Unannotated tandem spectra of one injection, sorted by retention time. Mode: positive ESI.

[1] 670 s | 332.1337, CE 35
mz = 314.1343 170.0838 152.1207 108.1297 136.1549
abundance = 100 9 7 3 2

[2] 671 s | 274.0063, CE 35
mz = 256.1268 255.2422 246.1752 230.1208 227.9758 233.1107 257.2268 210.1648 217.1671 199.2557 202.1974 265.7312 240.7335 159.1367 212.0368 244.0459 163.1536 218.0276 207.2177 121.0627 234.0446 106.9529 187.0395 252.7196 175.0299 186.1863 157.1846 247.1357 190.1302 250.7753 178.1032 122.0322 243.1313 161.0638 170.8881 134.9212
abundance = 100 77 76 67 66 27 27 23 22 21 21 20 18 16 15 15 13 13 11 10 10 9 9 9 8 8 7 7 7 6 6 6 5 4 4 3

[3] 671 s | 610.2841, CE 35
mz = 397.2375 448.1863 398.2855 449.2354 577.3425 195.0598 365.2604 578.3781 436.2349 368.2056 236.0801 366.1803 437.2656 592.2776 174.1355 369.1747 336.1765 224.2241 591.2254 434.3117 580.3605 413.3096 404.2042 380.2044 192.0514 560.2844 337.2310 348.3145 196.0864 354.2842 593.1774 215.2759 237.0426
abundance = 100 91 28 22 22 14 12 12 11 9 7 5 4 4 3 2 2 2 2 2 2 2 2 2 2 2 2 2 2 1 1 1 1

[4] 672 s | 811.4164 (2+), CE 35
mz = 736.5660 680.0828 737.5515 788.1282 1164.5022 1165.5962 680.9860 1221.5669 722.4478 1065.4412 793.0506 723.0729 666.5739 665.7969 1222.5859 789.1226 794.0721 802.0573 727.7551 994.4035 801.3971 1066.4634 1166.5736 308.1260 538.3424 995.5236 456.2627 780.2514 421.3834 439.2484 728.5859 1358.5935 555.3434 1223.6555 1359.7682 795.4387
abundance = 100 52 22 20 19 12 12 9 8 8 8 7 7 6 6 5 5 5 4 4 3 3 3 3 2 2 2 2 2 2 2 1 1 1 1 1

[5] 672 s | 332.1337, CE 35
mz = 314.1069 170.1034 152.0704 108.0709 136.1491
abundance = 100 8 6 2 2

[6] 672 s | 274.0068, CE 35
mz = 230.0055 246.0999 258.9669 233.0588 228.0681 232.0675 229.0642 251.1831 217.1703 244.0600 247.2517 203.1234 147.1562 213.9144 199.1296 156.0186 219.8002 258.0076 162.0931 182.0392 210.1818 189.1600 230.9360 248.0610 191.0822 128.0874 202.1232 141.0471 175.9537 211.9468 215.2065 187.0130 168.0238 212.9161 188.1695 200.0186
abundance = 100 98 59 54 53 43 36 36 18 18 16 13 11 11 11 11 10 10 9 9 9 9 8 7 7 7 7 6 6 6 6 5 5 5 4 4

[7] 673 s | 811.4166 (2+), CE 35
mz = 736.5998 680.5797 679.8162 788.1369 737.4719 1164.5247 722.6133 1165.5310 1065.5205 793.1727 1221.5604 801.7819 666.4608 665.8115 1066.4836 727.8671 794.0332 789.0424 1222.6570 994.4926 1166.5007 456.2307 995.4497 308.2088 723.5820 538.3526 555.3666 682.6432 780.3648 1358.6974 626.3887 421.3882 671.5702 681.5574 439.2988 795.2293
abundance = 100 29 28 18 18 18 11 11 9 8 7 7 7 6 6 5 5 5 4 4 3 2 2 2 2 2 2 2 2 2 1 1 1 1 1 1

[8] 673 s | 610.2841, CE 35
mz = 448.2339 397.2071 449.2922 398.2339 577.2575 195.0801 436.2335 365.2156 368.1555 578.2413 236.2411 366.3581 591.2906 437.2720 592.2573 369.2963 174.1175 434.2325 224.2411 348.3198 380.3295 336.2115 560.3018 404.2423 337.1536 413.3452 237.2367 354.1831 322.2119
abundance = 100 100 24 22 21 14 13 12 11 10 6 5 3 3 3 2 2 2 2 1 1 1 1 1 1 1 1 1 1

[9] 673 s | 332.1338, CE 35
mz = 314.1649 170.1781 152.1408 136.1056
abundance = 100 9 6 2

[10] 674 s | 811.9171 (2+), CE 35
mz = 736.7906 680.4233 737.5308 1165.5542 788.3054 723.1901 666.2561 789.0575 793.6936 1222.5649 1066.4943 1164.5516 1166.5575 681.4890 802.5218 667.0627 728.5237 1065.4010 794.5891 995.4706 727.8519 722.5328 308.2522 801.8749 1221.5327 1223.6033 456.1431 994.4009 1067.5009 538.1961 439.2565 1359.6945 671.6390 780.4623 1167.6497 556.3791
abundance = 100 63 41 21 15 13 12 11 10 8 8 7 6 5 5 5 4 4 4 4 3 3 3 3 3 3 3 2 2 2 2 2 2 1 1 1

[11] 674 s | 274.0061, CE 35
mz = 255.2469 256.1645 245.9444 228.1294 229.8050 232.9174 149.1785 210.1363 264.8256 162.8815 165.2016 238.1464 259.0573 202.1570 218.1154 156.0591 148.1456 153.1719 198.8152 176.1564 231.1967 203.0500 201.2396 135.0871 257.1374 172.0665 258.0799 171.1910 144.9887 139.9868 261.7533 109.1375 123.0694 133.0869 252.0360 183.9106
abundance = 100 75 52 39 33 26 26 22 20 18 14 14 13 12 12 12 11 11 11 10 9 9 8 8 8 7 7 6 6 6 5 5 5 5 5 4

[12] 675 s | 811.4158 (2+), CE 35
mz = 736.5976 680.0861 737.4958 788.1298 1164.5967 666.1273 1165.5725 681.1052 1221.5776 793.6544 1065.4308 723.2237 722.3666 801.6795 727.8337 1066.4565 1222.5349 1166.5146 994.3943 789.0110 308.2703 792.8192 794.6065 667.0286 1067.4730 555.2713 456.2552 671.5686 1223.5908 713.5468 728.7585 995.5103 780.3902 538.4086 609.1793
abundance = 100 50 20 19 13 11 9 8 7 7 6 6 6 5 5 5 4 4 3 3 3 3 3 2 2 2 2 2 1 1 1 1 1 1 1

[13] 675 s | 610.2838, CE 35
mz = 448.2352 397.2394 398.2870 577.2328 449.2100 195.1576 436.2086 368.1973 365.1541 236.2473 578.2262 366.2684 592.2726 174.2082 437.2126 434.1566 591.3154 369.2115 224.2363 404.2104 348.3537 380.3760 192.1870 413.3874 196.1364 337.2633 560.4044
abundance = 100 97 24 23 22 13 12 11 10 7 7 5 3 3 3 3 2 2 2 2 2 2 1 1 1 1 1

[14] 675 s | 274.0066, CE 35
mz = 256.0084 229.9027 246.1666 258.9178 228.1469 217.1668 232.9816 265.1526 177.0322 215.1699 202.1431 174.0724 203.2175 199.8349 261.7547 191.2336 199.1725 226.1601 190.2419 144.0323 244.1879 204.9882 250.7321 193.9547 231.1208 242.8905 134.9705 257.0268 189.0100 125.1362 201.1727 154.0784 216.2511 185.9498 247.8099 150.0567
abundance = 100 81 56 55 44 29 25 22 19 19 17 17 16 15 13 11 11 9 9 9 8 7 7 7 7 7 7 7 7 6 6 5 5 5 4 4

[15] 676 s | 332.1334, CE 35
mz = 314.1373 170.2074 152.1002 108.0667 136.1801
abundance = 100 8 7 2 2

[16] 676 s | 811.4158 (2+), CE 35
mz = 736.6083 680.0960 737.5817 1164.5811 788.0671 1165.5994 681.0632 722.4466 723.1221 665.8179 793.2089 1065.4993 666.5313 1221.5603 1222.5613 727.6838 994.4524 801.5020 802.2911 789.0781 1066.4487 1166.5049 794.1920 308.1535 780.5204 995.4368 439.1633 538.2322 682.3826 1223.5785 555.2977 728.5826 421.2687 1358.6426 456.3512 290.2952
abundance = 100 43 16 14 14 10 9 9 8 8 8 8 5 5 4 4 4 4 4 3 3 3 3 3 2 2 2 2 1 1 1 1 1 1 1 1

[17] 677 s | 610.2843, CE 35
mz = 448.2309 397.2205 398.2857 449.2427 577.2172 195.0608 436.1808 368.2114 365.2223 578.3088 236.2082 437.2329 366.1182 592.2086 174.0915 369.3549 434.2295 224.1249 192.2276 336.2963 591.2663 413.4075 348.2831 196.0737 404.3671 560.4271 337.3386 242.0520 380.3802 414.4317 386.2401
abundance = 100 95 29 27 24 17 16 13 12 11 8 5 4 4 4 3 3 3 2 2 2 2 2 2 2 2 1 1 1 1 1

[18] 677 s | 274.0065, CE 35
mz = 256.0285 228.0290 233.0889 229.9727 255.2290 246.1286 264.9216 259.0801 244.2186 201.8846 203.0871 212.1313 121.1382 258.0035 226.2002 243.0691 165.1573 231.8298 184.0737 201.2301 249.0978 216.1546 210.0958 245.0418 251.0444 234.9514 186.0807 145.0260 217.0206 187.1480 134.8280 215.0941 236.1668 177.2263 194.2129 246.8819
abundance = 100 65 57 42 36 30 24 19 16 16 14 14 10 9 9 9 9 8 8 7 7 7 7 6 6 6 5 5 5 5 4 4 4 4 3 3

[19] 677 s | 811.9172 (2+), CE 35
mz = 736.7712 680.4411 737.5175 788.5264 722.9288 1165.5144 666.1591 802.1143 1164.5510 1222.5536 1066.5112 794.1544 793.2626 666.9252 1166.5768 681.5280 728.1261 995.4908 789.5670 1065.4098 1223.6062 738.4016 1221.5168 994.4456 1067.5223 308.3646 672.0923 724.0056 509.4152 780.5374 456.1941 626.3279 1359.6664 1167.8015 795.2653 440.2027
abundance = 100 71 44 25 21 18 15 9 8 8 7 7 6 6 6 6 5 4 4 4 3 2 2 2 2 2 2 2 2 2 2 2 2 2 2 2

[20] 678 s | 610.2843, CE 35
mz = 448.2207 397.2230 398.2082 449.2111 577.2960 436.1724 195.1018 368.1575 365.1895 236.1499 578.3006 366.2346 592.2888 434.2513 437.2654 174.1906 224.1234 369.2811 336.3449 192.1775 380.3182 413.2656 560.2723 591.2385 196.1743 348.2485 435.5218 353.2425
abundance = 100 95 24 22 21 13 13 11 9 7 6 4 3 3 3 2 2 2 2 2 1 1 1 1 1 1 1 1

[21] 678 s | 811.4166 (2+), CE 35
mz = 736.5789 680.5529 679.8287 737.5192 788.1157 1164.5334 722.6772 666.0890 1165.5594 793.2481 1221.6326 1065.4734 801.6504 727.9988 789.0653 1222.6405 1066.5173 794.1595 994.4290 1166.5707 995.3956 308.1647 456.2820 723.5650 439.2781 666.8633 671.2004 555.2220 626.4554 1136.6890 611.2303 764.1608 538.2105 1358.8215 682.3428 1223.6082
abundance = 100 34 28 21 19 17 15 13 11 7 7 7 7 7 6 5 5 4 4 4 3 3 3 2 2 2 2 2 2 2 2 1 1 1 1 1

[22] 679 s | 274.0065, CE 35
mz = 256.0642 228.0861 258.9790 255.1719 210.0671 246.1342 230.0810 163.2141 212.1210 214.1134 243.8146 242.1367 202.0486 256.7543 207.0130 229.2859 250.9447 262.1328 198.7880 217.1965 258.3259 272.2549 215.9272 101.1083 177.0005 147.1578 226.0008 171.9809 188.9878 233.9948 240.9767 152.9582 248.1439 182.0642 152.1418 254.1825
abundance = 100 72 60 49 46 44 33 32 26 25 20 20 20 18 16 15 14 13 12 12 11 10 10 9 9 8 8 8 8 7 7 7 6 6 5 5

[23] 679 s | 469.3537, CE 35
mz = 423.1036 451.0838 452.8927 424.1040 340.2036 335.2746 337.0983 415.9754 378.6687 447.4153 454.1217 401.7995 163.1772 425.1518 427.6502 409.8670 276.0395 170.9270 174.9338 365.8867 404.2726 442.0909 421.1995 289.1970 285.0212 363.2173 333.2614 366.8130 440.2625 321.9417 346.9943 307.2919 320.1229 450.1593 394.7127 436.8523
abundance = 100 73 48 43 19 19 16 15 14 14 10 10 10 9 9 9 8 8 7 7 7 6 6 6 6 6 6 6 6 5 5 5 5 5 5 5

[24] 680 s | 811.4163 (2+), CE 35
mz = 737.0873 736.2961 680.1026 1164.5791 722.6702 788.5914 1165.5714 680.9632 666.1244 787.8095 1065.4631 793.1506 1222.5959 1221.6411 794.0720 1066.4758 801.7829 994.4423 727.7747 1166.6526 723.5347 456.3234 308.2834 728.4363 667.0014 538.2701 1223.4243 995.5893 802.4362 439.2514 626.3065 714.5534 657.6569 789.4792 555.4717 421.2757
abundance = 100 70 67 23 22 19 17 15 15 13 10 10 9 8 7 7 7 6 6 5 5 4 4 3 3 3 3 3 2 2 2 2 2 2 2 2

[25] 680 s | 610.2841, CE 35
mz = 448.1951 397.2152 398.2416 577.2610 449.2641 195.1182 436.2303 365.2399 368.0900 578.3400 236.2145 366.2444 592.2476 437.2057 591.3403 192.1839 434.2585 369.2141 413.3620 224.2225 242.1547 336.1882 337.2271 348.2151 196.1455 404.2815 560.3652 380.2864 333.2823
abundance = 100 97 27 24 23 16 15 13 10 8 8 5 4 3 3 2 2 2 2 2 2 2 1 1 1 1 1 1 1

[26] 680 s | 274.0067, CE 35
mz = 256.1457 228.0729 259.0527 265.1454 217.2073 258.0624 229.9250 232.8605 210.0718 201.2088 246.0827 202.2426 133.1046 190.1698 191.1366 159.1388 180.0975 172.1836 165.1880 262.8649 205.0396 135.1241 260.1680 191.9360 231.2287 220.1690 251.0030 234.9691 215.2423 185.1682 215.8788 196.0582 252.9857 250.2474 232.0635 163.0851
abundance = 100 60 50 43 43 33 32 32 29 18 15 13 12 11 11 10 10 9 8 7 7 6 6 6 6 6 6 5 5 5 5 5 5 5 5 5

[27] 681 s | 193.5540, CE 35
mz = 176.0586 175.0854 149.1150 151.9447 176.9873 177.9043 147.0525 164.9915 136.9517 152.9230 178.9151 117.0676 170.1697 121.0421 150.0488 173.0686 114.0629 166.0451 135.0636 161.1199 159.0743 163.0414 166.8753 157.1526 160.0446 164.0545 184.0554 170.9037 151.0161 98.1050
abundance = 100 85 85 64 54 53 34 25 22 21 19 18 17 10 10 7 5 4 4 4 4 3 2 2 2 2 2 1 1 1

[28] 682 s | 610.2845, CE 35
mz = 397.2225 448.1956 398.2738 449.2313 577.2579 436.1652 195.1081 365.2075 368.1901 236.2352 578.3442 366.2133 224.1912 592.2667 591.2968 437.1649 380.2951 434.2411 404.1932 174.1211 413.2346 369.2462 192.2116 348.1484 336.3454 196.0733 560.2928 354.2586
abundance = 100 100 25 23 22 15 14 11 9 7 7 4 4 2 2 2 2 2 2 2 2 2 2 2 1 1 1 1

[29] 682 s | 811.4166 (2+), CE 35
mz = 736.5902 680.4942 679.7948 737.4935 1164.5117 788.0654 722.6589 666.0141 793.6183 1165.6050 727.7828 801.7361 1221.6226 788.9196 1065.3899 1222.6807 1066.3979 994.4838 681.4665 308.1525 723.5492 1166.6425 667.0920 456.2640 995.5622 671.2292 1358.7576 792.8494 802.4769 439.2461 1136.6851 609.2864 682.6024 1223.5854 794.4830 795.3652
abundance = 100 32 26 22 18 17 15 13 10 8 7 7 7 6 6 5 4 4 3 3 3 3 2 2 2 2 2 2 1 1 1 1 1 1 1 1

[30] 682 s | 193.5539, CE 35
mz = 175.9652 174.9936 177.9953 149.0639 177.0577 152.0733 146.9910 117.0599 153.0252 137.0970 132.9122 178.9189 150.0296 164.9613 130.9909 123.0286 170.1160 166.1516 103.0752 145.0955 172.8536 135.1387 157.0892 161.0781 88.1079 94.9745 181.0102 163.0625
abundance = 100 65 50 46 38 35 31 21 20 17 8 7 6 6 5 4 4 3 3 3 2 2 2 2 2 2 1 1

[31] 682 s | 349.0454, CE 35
mz = 303.1052 231.9586 331.1293 136.1094 303.9445 302.1300 233.0506 249.7161 304.8636 259.9246 172.0078 137.1015 201.0318 247.0274 277.0534 333.1429 215.0267 261.9312 259.1899 307.2804 325.7095 173.1926 194.8212 261.0551 246.1278 312.9952 264.9729 271.0630 339.3416 291.1699 336.8290 320.8665 287.1369 221.7826 280.9151 285.3466
abundance = 100 46 44 31 25 20 11 10 9 7 7 7 7 6 5 5 4 4 4 4 4 3 3 3 3 3 3 3 3 3 3 2 2 2 2 2

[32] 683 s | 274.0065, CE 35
mz = 256.0159 255.2397 228.0668 229.9278 246.1454 188.9593 264.9688 212.1243 210.1979 256.8754 200.0121 202.0966 124.1399 171.9556 253.1071 168.1577 245.0696 207.9025 156.1177 198.0620 258.9919 203.0512 199.1533 203.9644 186.8007 217.1349 214.1060 210.8948 215.2664 197.0882 267.0031 134.9198 216.1834 248.0202 226.2161 179.9955
abundance = 100 72 64 60 41 27 25 22 20 19 19 18 16 16 12 12 11 11 10 10 10 10 10 9 9 8 8 8 6 5 5 4 4 4 3 3

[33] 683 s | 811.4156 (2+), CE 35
mz = 736.6342 680.4672 679.8492 737.5294 788.1059 1164.5826 722.6726 1165.5515 801.8856 1065.4984 793.5051 666.5222 665.8379 789.0630 1221.5544 728.5177 727.7044 1222.5374 994.4148 1066.4363 1166.5112 723.5130 681.4226 794.2564 792.6982 1223.6082 308.1418 626.2779 671.7256 995.4925 682.3591 538.2892 1359.7128 456.2360 1037.5366 1136.6663
abundance = 100 33 24 21 17 13 12 12 9 8 8 7 6 6 6 5 5 5 4 4 3 3 3 3 2 2 2 2 2 2 2 2 1 1 1 1

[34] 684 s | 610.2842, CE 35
mz = 448.1667 397.2883 449.2972 398.2815 577.2986 195.1767 436.0912 578.3046 365.2020 368.2081 236.1733 366.3012 592.2715 174.2112 369.3098 224.1506 434.3032 437.2089 591.2848 593.2980 196.1572 192.0733 337.3265 380.3835 348.3504 413.2185 404.2569 336.2947 560.4252 215.1104 353.0843 338.1761 322.1814 224.9870 559.2646
abundance = 100 96 28 26 23 14 14 12 11 10 9 5 4 3 3 3 3 3 3 2 2 2 2 2 2 2 1 1 1 1 1 1 1 1 1

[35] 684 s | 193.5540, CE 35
mz = 176.9916 175.9675 174.9799 148.9716 178.0556 151.9137 146.9709 165.1168 137.0529 152.9088 117.0095 179.0022 150.0793 120.0385 166.0517 171.1384 151.0734 109.1427 160.9644 133.1220 114.0986 163.0999 136.1647 172.0628 184.1565 184.7971 119.0542 105.0626 135.0518 85.0448 97.0473 110.1424 144.9780 82.0762 125.1118 111.0245
abundance = 100 92 83 80 75 72 35 34 30 23 15 13 11 8 8 8 7 6 6 6 6 5 5 5 4 4 4 4 3 2 2 2 1 1 1 1

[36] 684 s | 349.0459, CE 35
mz = 330.8450 303.2067 231.9520 283.0877 302.1107 247.0934 261.0779 304.0982 213.0520 137.0298 259.0756 219.2152 228.9604 205.1211 304.8317 300.9953 333.8849 249.0604 232.9679 289.2358 217.1323 307.8827 250.0296 261.8728 168.0600 187.0668 214.0644 295.8902 186.1185 147.0726 172.0740 290.1686 242.8367 320.3593 214.8889 270.9574
abundance = 100 80 51 21 18 15 15 14 12 12 11 11 11 10 9 9 9 8 7 7 7 7 6 6 6 6 6 6 5 5 5 5 5 5 4 4

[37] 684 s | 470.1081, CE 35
mz = 423.9463 377.9988 275.9890 359.9564 335.8949 322.0113 387.8873
abundance = 100 21 12 4 4 3 2

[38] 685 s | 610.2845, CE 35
mz = 448.2180 397.2025 398.2117 449.2001 577.2776 195.1017 436.1191 368.1670 236.2562 365.2288 578.3116 366.2628 592.2295 437.2357 434.2581 591.2183 224.2726 174.0846 369.2883 413.2747 380.2172 196.1780 404.1979 336.1250 348.3422 192.1313 337.3022 560.2408 354.3693 593.3337 338.3431
abundance = 100 99 27 26 23 16 14 13 10 9 8 5 4 3 3 3 3 3 2 2 2 2 2 2 1 1 1 1 1 1 1

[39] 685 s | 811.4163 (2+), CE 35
mz = 736.5696 680.0590 737.4866 1164.5757 666.1078 1165.5625 722.6609 787.8815 788.6212 681.0162 793.1893 1221.6058 1065.4651 801.7083 1222.5913 1066.5497 727.7310 1166.5347 308.2863 994.3846 723.6492 794.1260 667.0189 538.2736 795.0343 682.0795 995.5762 1223.6633 609.1885 456.2861 439.2368 555.2320 728.3868 780.5033 802.5123 789.5967
abundance = 100 49 18 17 11 10 10 10 10 9 8 8 7 5 4 4 3 3 3 3 3 2 2 2 2 2 2 2 2 2 2 1 1 1 1 1

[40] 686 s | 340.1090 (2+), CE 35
mz = 235.8803 471.0363 316.9218 425.0834 163.0140 212.8671 145.0224 295.8421 208.7816 364.9138 294.0306 192.1076 378.9360 127.0555 452.9301 169.1323 191.4082 352.8485
abundance = 100 67 31 27 21 19 10 8 8 4 3 3 3 3 2 2 1 1

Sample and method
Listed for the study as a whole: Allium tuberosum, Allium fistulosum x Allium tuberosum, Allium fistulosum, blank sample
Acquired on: LTQ-FT (Thermo Fisher Scientific)
Run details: cultivar: Nakamidori; organism: Allium fistulosum x Allium tuberosum; tissue: leaf
Title: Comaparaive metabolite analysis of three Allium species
